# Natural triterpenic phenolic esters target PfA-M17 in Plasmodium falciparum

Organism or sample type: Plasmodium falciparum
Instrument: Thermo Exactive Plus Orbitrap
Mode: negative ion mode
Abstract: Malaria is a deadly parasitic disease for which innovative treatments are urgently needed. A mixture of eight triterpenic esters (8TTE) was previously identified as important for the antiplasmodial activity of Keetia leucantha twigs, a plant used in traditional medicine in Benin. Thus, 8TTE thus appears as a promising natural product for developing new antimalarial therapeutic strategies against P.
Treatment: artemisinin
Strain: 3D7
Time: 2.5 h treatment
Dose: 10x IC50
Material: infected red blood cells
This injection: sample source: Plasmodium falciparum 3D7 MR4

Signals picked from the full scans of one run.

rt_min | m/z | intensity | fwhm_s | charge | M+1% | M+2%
18.97 | 577.431 | 4.1e5 | 5 | - | - | -
18.97 | 623.497 | 3.8e5 | 7 | - | - | -
18.97 | 354.191 | 3.6e5 | 16 | - | - | -
18.97 | 392.204 | 3.6e5 | 4 | - | - | -
18.97 | 401.327 | 3.4e5 | 7 | - | - | -
18.97 | 334.249 | 1.6e6 | 6 | 1 | 21 | 23
18.97 | 368.315 | 1.5e6 | 6 | 1 | 21 | -
18.97 | 335.196 | 6.1e5 | 6 | - | - | -
18.97 | 645.457 | 4.6e5 | 4 | - | - | -
18.97 | 269.222 | 3.8e5 | 5 | - | - | -
18.97 | 556.347 | 3.7e5 | 6 | - | - | -
18.99 | 329.243 | 2.9e6 | 7 | - | - | -
18.99 | 384.238 | 2.6e6 | 6 | 1 | 18 | -
18.99 | 389.243 | 9.2e5 | 6 | 1 | 27 | -
18.99 | 267.170 | 5.1e5 | 8 | - | - | -
18.99 | 459.342 | 4.6e5 | 6 | - | - | -
18.99 | 512.404 | 3.5e5 | 6 | - | - | -
19.00 | 281.222 | 3.2e6 | 6 | 1 | 19 | -
19.00 | 400.324 | 3.1e6 | 8 | - | - | -
19.00 | 367.295 | 2.4e6 | 20 | 1 | 24 | -
19.00 | 415.280 | 1.4e6 | 8 | 1 | 19 | -
19.00 | 283.238 | 9.9e5 | 6 | - | - | -
19.00 | 409.305 | 9.7e5 | 8 | 1 | 27 | -
19.00 | 375.277 | 7.6e5 | 7 | - | - | -
19.00 | 319.214 | 6.2e5 | 5 | - | - | -
19.00 | 311.185 | 5.0e5 | 13 | - | - | -
19.00 | 427.352 | 5.0e5 | 11 | - | - | -
19.00 | 481.399 | 4.7e5 | 10 | - | - | -
19.00 | 499.373 | 4.6e5 | 11 | - | - | -
19.00 | 598.441 | 4.4e5 | 9 | - | - | -
19.00 | 441.295 | 3.7e5 | 12 | - | - | -
19.00 | 372.249 | 3.6e5 | 12 | - | - | -
19.00 | 257.175 | 3.5e5 | 3 | - | - | -
19.01 | 357.274 | 1.9e6 | 6 | 1 | 19 | -
19.01 | 324.180 | 8.9e5 | 6 | - | - | -
19.01 | 353.316 | 4.4e5 | 7 | - | - | -
19.01 | 566.451 | 4.4e5 | 8 | - | - | -
19.01 | 387.321 | 3.7e5 | 7 | - | - | -
19.02 | 401.336 | 2.1e6 | 10 | 1 | 22 | -
19.02 | 381.274 | 2.1e6 | 6 | 1 | 22 | -
19.02 | 344.206 | 8.7e5 | 47 | - | - | -
19.02 | 342.208 | 5.3e5 | 5 | - | - | -
19.02 | 343.211 | 3.9e5 | 15 | - | - | -
19.03 | 313.164 | 2.1e6 | 7 | 1 | 18 | -
19.03 | 386.326 | 1.0e6 | 7 | 1 | 23 | -
19.03 | 315.191 | 7.8e5 | 4 | - | - | -
19.03 | 581.487 | 6.7e5 | 4 | - | - | -
19.03 | 612.529 | 5.9e5 | 4 | - | - | -
19.03 | 327.264 | 5.3e5 | 7 | - | - | -
19.03 | 295.154 | 3.7e5 | 4 | - | - | -
19.03 | 402.248 | 3.6e5 | 22 | - | - | -
19.04 | 346.258 | 1.8e6 | 6 | 1 | 22 | -
19.04 | 373.310 | 7.5e5 | 5 | - | - | -
19.04 | 568.503 | 6.3e5 | 7 | 1 | 38 | -
19.04 | 593.487 | 4.2e5 | 6 | - | - | -
19.04 | 652.597 | 3.5e5 | 5 | - | - | -
19.05 | 374.307 | 3.0e6 | 5 | 1 | 22 | -
19.05 | 332.243 | 2.1e6 | 5 | 1 | 18 | -
19.05 | 380.206 | 1.4e6 | 5 | 1 | 22 | -
19.05 | 362.253 | 3.6e5 | 6 | - | - | -
19.06 | 294.170 | 2.4e6 | 8 | 1 | 19 | -
19.06 | 341.195 | 2.0e6 | 4 | 1 | 20 | -
19.06 | 273.170 | 7.6e5 | 6 | - | - | -
19.06 | 554.414 | 4.9e5 | 18 | - | - | -
19.06 | 595.503 | 3.5e5 | 4 | - | - | -
19.07 | 541.456 | 1.5e6 | 4 | 1 | 38 | -
19.07 | 310.165 | 9.5e5 | 4 | - | - | -
19.07 | 483.342 | 8.5e5 | 6 | 1 | 31 | -
19.07 | 607.503 | 6.3e5 | 4 | - | - | -
19.07 | 395.326 | 5.7e5 | 6 | - | - | -
19.07 | 303.191 | 4.4e5 | 7 | - | - | -
19.07 | 264.136 | 4.2e5 | 6 | - | - | -
19.07 | 251.212 | 4.1e5 | 5 | - | - | -
19.08 | 541.347 | 9.8e5 | 5 | 1 | 32 | -
19.08 | 315.180 | 6.8e5 | 6 | - | - | -
19.08 | 568.394 | 5.2e5 | 17 | - | - | -
19.09 | 312.216 | 2.8e6 | 14 | 1 | 19 | -
19.09 | 457.326 | 9.5e5 | 5 | - | - | -
19.09 | 455.311 | 8.7e5 | 7 | 1 | 26 | -
19.09 | 521.357 | 7.8e5 | 6 | - | - | -
19.09 | 330.183 | 7.3e5 | 5 | - | - | -
19.09 | 549.389 | 6.9e5 | 7 | - | - | -
19.09 | 308.186 | 6.9e5 | 21 | - | - | -
19.09 | 384.310 | 5.6e5 | 6 | - | - | -
19.09 | 550.384 | 4.8e5 | 6 | - | - | -
19.09 | 513.425 | 4.3e5 | 5 | - | - | -
19.09 | 371.261 | 4.2e5 | 7 | - | - | -
19.09 | 579.508 | 3.9e5 | 3 | - | - | -
19.09 | 309.254 | 3.6e5 | 4 | - | - | -
19.10 | 412.269 | 2.9e6 | 6 | 1 | 23 | -
19.10 | 339.227 | 2.9e6 | 6 | 1 | 19 | -
19.10 | 385.305 | 2.7e6 | 5 | 1 | 22 | -
19.10 | 289.184 | 1.7e6 | 6 | - | - | -
19.10 | 382.258 | 1.3e6 | 5 | - | - | -
19.10 | 399.248 | 1.3e6 | 7 | 1 | 22 | -
19.10 | 345.274 | 1.1e6 | 10 | - | - | -
19.10 | 608.388 | 1.0e6 | 10 | 1 | 35 | -
19.10 | 436.305 | 9.6e5 | 4 | 1 | 25 | -
19.10 | 275.185 | 9.0e5 | 7 | - | - | -
19.10 | 611.388 | 7.6e5 | 7 | 1 | 40 | -
